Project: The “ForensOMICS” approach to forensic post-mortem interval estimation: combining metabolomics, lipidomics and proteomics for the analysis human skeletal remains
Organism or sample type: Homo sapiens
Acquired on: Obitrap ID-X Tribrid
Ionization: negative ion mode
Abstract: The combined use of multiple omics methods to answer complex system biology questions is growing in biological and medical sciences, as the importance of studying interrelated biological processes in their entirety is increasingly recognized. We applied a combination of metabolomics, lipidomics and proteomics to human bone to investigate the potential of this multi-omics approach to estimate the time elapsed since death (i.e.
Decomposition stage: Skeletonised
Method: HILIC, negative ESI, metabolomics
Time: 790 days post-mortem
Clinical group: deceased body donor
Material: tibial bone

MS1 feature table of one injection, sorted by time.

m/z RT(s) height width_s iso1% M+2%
411.219 255 2.6e4 5 - -
778.512 255 2.2e4 4 - -
412.121 255 7.5e4 118 - -
495.367 255 4.1e4 6 31 -
845.414 255 2.3e4 4 - -
634.343 256 2.5e4 14 - -
685.340 256 2.4e4 5 - -
605.512 257 2.9e4 12 - -
505.331 257 2.5e4 17 - -
720.796 259 2.2e4 12 - -
686.428 259 2.2e4 45 - -
509.456 260 7.3e4 10 34 -
717.517 260 3.0e4 8 - -
443.246 260 2.2e4 6 - -
553.329 260 3.4e4 10 - -
377.299 261 2.3e4 8 - -
588.464 261 2.1e4 5 - -
413.123 261 2.1e4 28 - -
606.321 262 2.6e4 9 - -
475.155 262 2.2e4 19 - -
510.819 262 2.2e4 3 - -
561.487 263 2.4e4 10 - -
798.813 263 2.2e4 29 - -
786.840 263 2.2e4 23 - -
398.370 264 3.2e4 20 - -
507.367 264 1.1e5 6 35 -
991.776 264 2.8e4 6 - -
584.823 265 3.1e4 29 - -
459.325 266 6.8e4 6 42 -
655.420 266 2.1e4 6 - -
377.294 268 4.9e4 3 - -
1033.787 268 3.1e4 6 99 -
440.287 268 2.2e4 12 - -
953.210 268 2.9e4 6 88 87
656.823 269 4.8e4 130 - -
413.271 269 2.2e4 4 - -
536.503 271 7.1e4 8 47 -
730.827 271 3.5e4 10 - -
532.822 272 2.3e4 4 - -
792.796 272 2.8e4 39 - -
